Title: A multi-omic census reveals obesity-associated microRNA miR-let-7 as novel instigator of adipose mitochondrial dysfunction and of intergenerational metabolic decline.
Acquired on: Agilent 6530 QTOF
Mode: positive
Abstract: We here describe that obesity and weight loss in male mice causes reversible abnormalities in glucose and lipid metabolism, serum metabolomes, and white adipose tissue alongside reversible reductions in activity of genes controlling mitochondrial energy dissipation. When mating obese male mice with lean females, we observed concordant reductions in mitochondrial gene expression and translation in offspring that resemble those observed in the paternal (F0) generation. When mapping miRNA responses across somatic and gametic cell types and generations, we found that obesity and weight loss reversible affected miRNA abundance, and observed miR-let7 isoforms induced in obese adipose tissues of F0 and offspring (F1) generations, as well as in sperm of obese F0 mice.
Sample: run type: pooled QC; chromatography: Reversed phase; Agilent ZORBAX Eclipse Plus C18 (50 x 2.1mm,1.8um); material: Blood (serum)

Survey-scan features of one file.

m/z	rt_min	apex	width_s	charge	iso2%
64.017	0.87	5.8e4	3	-	-
164.921	0.87	3.3e4	1	-	-
708.819	0.88	8.0e3	2	-	-
640.833	0.88	1.1e4	2	-	-
844.795	0.88	6.4e3	1	-	-
912.782	0.88	5.7e3	1	-	-
226.953	0.89	1.3e5	2	1	1
90.977	0.89	5.4e4	2	-	-
158.965	0.89	4.2e4	2	-	-
362.927	0.89	2.4e4	2	-	-
430.915	0.89	2.4e4	2	-	-
242.927	0.89	1.7e4	2	-	-
294.940	0.89	1.6e4	2	-	-
498.903	0.89	1.5e4	1	-	-
566.890	0.89	1.4e4	1	-	-
702.863	0.89	1.2e4	1	-	-
770.851	0.89	8.8e3	1	-	-
378.901	0.89	5.0e3	2	-	-
446.889	0.89	4.5e3	1	-	-
352.897	0.90	1.0e4	1	-	-
420.886	0.90	9.0e3	1	-	-
284.911	0.90	5.1e3	1	-	-
216.923	0.90	3.8e4	2	-	-
218.921	0.90	1.2e4	2	-	-
80.948	0.91	1.7e4	6	-	-
206.894	0.91	9.1e3	3	-	-
219.080	0.92	5.5e3	2	-	-
280.091	0.94	2.1e4	3	1	-
296.065	0.94	9.1e3	2	1	13
197.100	0.94	5.7e3	3	-	-
128.068	0.95	1.8e4	2	-	-
191.042	0.95	4.5e3	5	-	-
104.108	0.95	2.5e5	2	1	-
106.087	0.95	5.7e4	2	1	-
169.059	0.95	2.0e4	2	-	-
175.119	0.95	1.9e4	2	-	-
82.945	0.95	6.1e3	12	-	-
96.922	0.95	4.8e3	12	-	-
198.862	0.95	4.7e3	9	-	-
196.866	0.95	4.6e3	9	-	-
203.053	0.96	3.7e5	3	1	2
383.117	0.96	7.3e4	3	1	3
147.077	0.96	4.4e4	2	-	-
219.027	0.96	3.6e4	3	-	-
130.050	0.96	1.2e4	2	-	-
261.013	0.96	8.6e3	4	-	-
318.970	0.96	7.8e3	7	1	67
156.043	0.96	1.2e4	5	-	-
120.066	0.96	1.1e4	2	-	-
221.186	0.96	6.9e3	2	-	-
145.050	0.96	5.0e3	2	-	-
140.068	0.97	5.3e4	4	-	-
198.086	0.97	6.6e3	3	-	-
162.113	0.98	1.7e5	5	1	-
193.155	0.98	9.3e3	2	-	-
223.093	0.98	9.1e3	3	-	-
241.104	0.98	5.7e3	3	1	-
257.148	0.99	1.3e4	3	-	-
279.192	0.99	6.0e3	3	1	-
61.041	0.99	1.6e5	3	1	-
184.094	0.99	1.5e4	3	1	-
114.067	0.99	8.5e3	3	-	-
203.148	1.00	2.6e4	2	1	-
136.048	1.00	1.1e4	3	-	-
281.171	1.00	6.2e3	3	-	-
427.095	1.00	4.7e3	3	1	-
118.086	1.00	5.9e4	9	1	-
154.059	1.00	3.2e4	3	1	-
170.033	1.00	1.4e4	3	1	9
132.077	1.01	2.6e5	3	1	1
249.156	1.01	5.1e4	3	1	2
271.138	1.01	1.1e4	3	1	-
143.033	1.01	4.8e3	17	-	-
263.147	1.01	7.0e3	3	1	-
70.066	1.01	5.7e3	3	-	-
138.053	1.01	4.6e3	3	-	-
116.071	1.02	1.2e5	3	1	-
146.118	1.02	4.2e4	3	-	-
147.111	1.02	6.2e3	11	-	-
257.075	1.03	5.2e3	3	-	-
187.058	1.04	6.2e3	4	-	-
366.224	1.05	4.8e3	2	-	-
144.066	1.06	4.8e3	4	-	-
176.164	1.06	4.9e3	3	-	-
180.123	1.07	4.9e3	3	1	-
231.047	1.07	6.8e3	3	-	-
164.923	1.08	5.9e3	9	-	-
370.053	1.10	2.4e4	3	1	3
348.071	1.11	3.6e4	4	1	4
392.034	1.11	1.4e4	3	1	-
229.119	1.11	5.3e3	3	1	-
266.076	1.13	1.3e4	3	1	-
244.093	1.13	1.2e4	3	1	-
112.051	1.13	9.1e3	3	-	-
136.060	1.14	4.6e3	3	1	-
203.138	1.15	6.6e3	2	-	-
200.975	1.16	5.8e3	3	-	-
178.993	1.17	1.9e4	3	1	-
132.987	1.17	1.0e4	3	-	-
364.065	1.17	9.7e3	4	1	-
386.047	1.17	7.3e3	5	-	-
160.134	1.17	4.0e5	2	1	-
64.017	1.19	4.2e4	21	-	-
219.097	1.19	4.9e3	4	-	-
118.087	1.21	1.2e6	3	1	1
72.082	1.21	3.2e5	3	1	-
149.092	1.21	9.5e3	4	1	-
162.051	1.21	8.0e3	3	1	-
142.942	1.21	4.6e3	19	-	-
171.074	1.21	1.2e4	4	-	-
140.068	1.22	6.9e3	4	1	-
130.086	1.22	3.0e4	3	1	-
148.096	1.23	7.3e3	3	-	-
267.059	1.23	6.1e3	5	-	-
134.081	1.25	3.9e4	4	1	-
190.993	1.25	8.1e3	5	-	-
115.051	1.25	7.4e3	4	-	-
156.063	1.25	8.2e4	4	1	1
155.043	1.25	2.3e4	4	-	-
133.062	1.26	1.9e4	4	-	-
203.138	1.26	4.6e3	1	-	-
280.140	1.27	2.7e4	3	1	3
302.122	1.27	8.2e3	4	-	-
262.130	1.27	7.3e3	3	1	-
455.189	1.27	2.2e4	2	1	5
112.051	1.27	2.0e4	2	1	-
250.081	1.27	4.9e3	3	-	-
139.050	1.28	7.3e3	2	-	-
228.098	1.28	7.3e3	2	1	-
211.070	1.29	7.2e3	5	-	-
168.065	1.30	2.0e4	2	-	-
162.112	1.30	1.6e4	7	-	-
150.055	1.30	8.8e3	2	-	-
192.159	1.31	1.6e4	2	-	-
118.049	1.31	5.3e3	3	-	-
76.040	1.32	4.6e3	3	-	-
407.239	1.33	1.5e4	2	1	-
226.106	1.33	8.6e3	2	-	-
403.011	1.33	5.7e3	2	-	-
204.124	1.34	1.1e6	2	1	1
381.029	1.34	7.7e3	2	-	-
145.050	1.34	6.6e3	4	-	-
213.000	1.34	6.2e3	2	-	-
85.029	1.34	5.9e3	2	-	-
169.036	1.34	1.4e5	2	1	1
191.019	1.34	8.0e3	2	-	-
308.033	1.35	1.6e4	2	-	-
330.017	1.35	1.3e4	2	1	-
253.046	1.35	1.3e4	2	-	-
308.088	1.35	8.1e3	2	-	-
157.011	1.36	5.7e3	2	-	-
556.137	1.37	9.6e3	2	1	13
278.574	1.37	9.5e3	2	2	-
182.043	1.37	8.1e3	2	-	-
135.005	1.37	1.6e4	3	-	-
150.059	1.38	6.2e5	2	1	5
133.032	1.38	6.4e4	2	1	-
104.054	1.38	4.1e4	2	-	-
56.050	1.38	1.2e4	2	1	-
205.029	1.38	1.0e4	3	-	-
102.056	1.38	7.6e3	2	-	-
104.105	1.38	7.1e3	4	1	-
194.023	1.38	6.0e3	2	1	-
137.046	1.38	1.4e5	2	1	-
159.028	1.38	6.5e4	2	-	-
295.067	1.38	2.7e4	2	1	-
286.098	1.38	1.5e4	2	1	-
113.021	1.38	1.2e4	3	-	-
91.040	1.38	5.7e3	2	-	-
184.058	1.39	2.7e4	2	-	-
162.076	1.40	1.5e4	2	-	-
116.071	1.40	1.4e4	2	-	-
162.108	1.40	7.7e3	4	-	-
144.067	1.40	6.6e3	2	-	-
147.109	1.40	5.3e3	15	-	-
451.007	1.40	5.1e3	4	1	-
229.155	1.41	1.1e5	2	1	2
132.076	1.41	1.6e4	4	-	-
215.017	1.42	3.9e5	2	1	2
210.061	1.42	3.9e4	3	1	-
129.018	1.42	2.5e4	2	-	-
230.991	1.42	2.4e4	2	1	8
409.020	1.42	2.1e4	2	1	-
175.023	1.42	1.9e4	3	-	-
429.025	1.42	1.4e4	3	1	-
147.076	1.42	1.4e4	4	-	-
147.028	1.42	1.3e4	2	-	-
193.034	1.42	1.3e4	3	-	-
438.981	1.42	1.2e4	2	1	13
224.149	1.42	1.2e4	2	1	-
314.088	1.42	1.0e4	3	-	-
106.086	1.42	1.0e4	25	1	-
407.040	1.42	1.0e4	2	1	-
157.014	1.42	6.2e3	2	-	-
139.003	1.42	5.8e3	3	-	-
643.032	1.42	5.6e3	3	1	-
274.092	1.42	5.0e3	4	-	-
469.108	1.42	4.5e3	2	1	-
312.111	1.42	2.7e4	2	1	-
236.999	1.42	2.0e4	4	1	-
